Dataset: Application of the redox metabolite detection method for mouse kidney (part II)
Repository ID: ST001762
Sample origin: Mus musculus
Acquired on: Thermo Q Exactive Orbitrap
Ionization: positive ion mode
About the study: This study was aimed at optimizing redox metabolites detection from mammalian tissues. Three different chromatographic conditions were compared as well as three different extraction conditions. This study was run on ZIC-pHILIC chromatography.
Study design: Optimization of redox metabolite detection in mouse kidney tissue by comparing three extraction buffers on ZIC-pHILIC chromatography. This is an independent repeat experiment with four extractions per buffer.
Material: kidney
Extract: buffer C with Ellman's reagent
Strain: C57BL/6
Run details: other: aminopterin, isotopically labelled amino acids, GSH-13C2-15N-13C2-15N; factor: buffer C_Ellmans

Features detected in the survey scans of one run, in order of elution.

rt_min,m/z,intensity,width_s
6.79,194.048,1.0e5,27
6.79,182.048,9.8e4,19
6.79,308.124,7.9e4,16
6.79,192.138,7.5e4,92
6.79,389.032,6.5e4,15
6.79,352.124,6.1e4,13
6.79,256.129,5.9e4,18
6.79,170.165,5.6e4,72
6.79,183.102,4.9e4,33
6.79,207.062,4.7e4,10
6.81,204.134,4.3e5,21
6.81,303.082,1.2e5,16
6.81,154.050,6.3e4,19
6.81,149.013,4.8e4,19
6.81,319.223,4.7e4,12
6.84,153.041,4.7e5,16
6.84,301.151,3.4e5,16
6.84,190.013,1.1e5,18
6.84,367.144,9.3e4,18
6.84,224.103,8.3e4,21
6.84,631.123,8.0e4,9
6.84,358.186,7.7e4,15
6.84,149.060,5.4e4,16
6.84,794.598,5.0e4,24
6.84,196.980,4.8e4,27
6.86,188.128,5.2e5,22
6.86,175.023,4.9e5,18
6.86,241.999,4.8e5,101
6.86,119.085,4.6e5,9
6.86,282.083,2.3e5,18
6.86,407.999,2.2e5,34
6.86,217.082,1.9e5,19
6.86,185.165,1.3e5,43
6.86,165.091,8.8e4,39
6.86,153.091,7.6e4,94
6.86,417.041,5.3e4,12
6.86,438.379,5.0e4,7
6.89,234.077,3.2e5,81
6.89,197.005,1.4e5,19
6.89,463.147,8.4e4,92
6.89,153.060,8.2e4,42
6.89,190.997,7.6e4,15
6.89,251.070,7.3e4,21
6.89,351.007,7.2e4,12
6.89,792.162,6.3e4,15
6.89,768.211,5.8e4,13
6.89,255.009,5.8e4,19
6.89,254.970,5.6e4,9
6.89,180.102,5.3e4,64
6.89,225.196,5.3e4,15
6.91,273.048,1.8e5,21
6.91,262.165,1.6e5,21
6.91,244.111,1.2e5,19
6.91,187.058,1.2e5,18
6.91,197.053,1.0e5,15
6.91,282.221,8.4e4,91
6.91,218.987,4.7e4,10
6.91,160.133,4.6e4,33
6.94,119.086,4.7e5,7
6.94,176.992,4.0e5,16
6.94,234.134,1.4e5,18
6.94,239.089,9.7e4,15
6.94,200.122,8.3e4,39
6.94,166.107,8.2e4,79
6.94,199.097,7.3e4,21
6.94,235.092,7.1e4,15
6.94,98.984,6.9e4,100
6.94,412.983,6.7e4,13
6.94,145.986,6.5e4,78
6.94,156.077,6.5e4,45
6.94,244.118,6.3e4,52
6.94,170.082,6.0e4,12
6.94,181.086,5.9e4,16
6.94,354.285,4.7e4,19
6.96,196.097,4.7e4,12
6.99,170.084,2.2e5,18
6.99,200.068,1.0e5,16
6.99,243.170,9.8e4,18
6.99,336.092,8.4e4,16
6.99,217.107,7.9e4,21
6.99,248.017,5.9e4,15
6.99,170.117,5.1e4,13
7.01,257.074,4.9e5,19
7.01,198.974,3.2e5,16
7.01,175.071,2.9e5,18
7.01,172.037,2.4e5,19
7.01,456.163,2.1e5,16
7.01,217.118,1.8e5,37
7.01,614.182,1.8e5,113
7.01,280.150,1.7e5,21
7.01,158.045,1.5e5,16
7.01,170.102,1.1e5,19
7.01,230.139,9.6e4,66
7.01,274.085,8.2e4,19
7.01,96.068,8.1e4,19
7.01,275.087,7.7e4,67
7.01,198.124,7.7e4,22
7.01,126.103,7.5e4,43
7.01,272.089,7.3e4,13
7.01,787.604,7.2e4,37
7.01,156.014,6.5e4,16
7.01,418.157,6.4e4,15
7.01,170.034,6.4e4,16
7.01,318.154,5.8e4,16
7.01,81.045,5.6e4,13
7.01,815.698,5.5e4,27
7.01,312.167,5.4e4,24
7.01,106.086,5.2e4,31
7.01,656.170,5.2e4,40
7.04,177.087,5.2e5,18
7.04,192.074,2.0e5,16
7.04,304.103,1.5e5,18
7.04,300.108,8.0e4,15
7.04,73.084,7.5e4,15
7.04,203.184,7.3e4,87
7.04,232.169,5.8e4,25
7.04,661.235,5.6e4,28
7.04,109.076,5.4e4,16
7.06,733.257,2.1e5,18
7.06,302.160,1.8e5,18
7.06,269.034,1.3e5,16
7.06,208.093,1.0e5,21
7.06,162.050,7.1e4,10
7.06,211.169,6.9e4,22
7.06,438.379,5.9e4,24
7.06,684.203,5.8e4,63
7.09,171.090,4.1e5,19
7.09,267.038,3.2e5,19
7.09,128.953,2.1e5,67
7.09,216.123,1.7e5,37
7.09,395.097,1.2e5,13
7.09,351.981,1.1e5,16
7.09,322.077,9.7e4,21
7.09,256.048,8.7e4,33
7.09,129.102,7.2e4,22
7.09,252.997,7.1e4,98
7.09,179.064,5.7e4,18
7.11,197.154,6.4e4,54
7.11,313.176,5.1e4,12
7.14,77.091,1.3e5,18
7.14,171.099,1.1e5,103
7.14,193.144,1.0e5,100
7.14,243.965,9.6e4,28
7.14,352.973,9.4e4,24
7.14,118.091,9.4e4,19
7.14,123.097,5.7e4,13
7.14,372.960,4.9e4,7
7.16,332.170,1.4e5,18
7.16,321.123,1.2e5,21
7.16,309.129,8.0e4,22
7.16,285.058,7.5e4,21
7.16,588.447,5.6e4,16
7.16,421.322,5.5e4,64
7.16,758.222,5.0e4,13
7.19,322.055,4.6e5,21
7.19,227.114,3.3e5,19
7.19,176.092,3.2e5,16
7.19,288.203,2.7e5,28
7.19,147.076,1.5e5,25
7.19,368.192,9.1e4,21
7.19,266.113,7.0e4,13
7.19,449.032,6.1e4,13
7.19,286.140,4.9e4,18
7.19,432.238,4.6e4,7
7.21,266.076,3.3e5,18
7.21,182.190,1.7e5,52
7.21,277.089,9.3e4,19
7.21,144.927,5.6e4,36
7.21,282.050,5.4e4,12
7.21,277.103,4.7e4,21
7.24,809.150,2.0e5,18
7.24,217.155,1.8e5,21
7.24,164.074,1.7e5,19
7.24,147.047,1.6e5,19
7.24,308.134,1.5e5,21
7.24,276.144,8.8e4,19
7.24,458.116,7.2e4,13
7.24,789.172,5.8e4,9
7.24,391.128,5.2e4,21
7.29,830.129,1.7e5,18
7.29,310.176,9.5e4,24
7.29,150.998,6.6e4,13
7.29,238.180,5.6e4,49
7.31,808.147,5.4e5,18
7.31,263.076,4.8e5,24
7.31,439.102,4.6e5,18
7.31,348.070,4.2e5,18
7.31,166.086,1.2e5,30
7.31,87.351,1.1e5,16
7.31,175.126,8.7e4,34
7.31,314.161,8.5e4,27
7.31,169.122,8.1e4,95
7.31,87.350,7.6e4,15
7.31,176.128,7.2e4,36
7.31,123.117,6.1e4,46
7.31,192.087,5.8e4,13
7.31,479.094,5.4e4,10
7.31,810.152,5.0e4,9
7.34,457.112,3.9e5,18
7.34,257.124,2.3e5,30
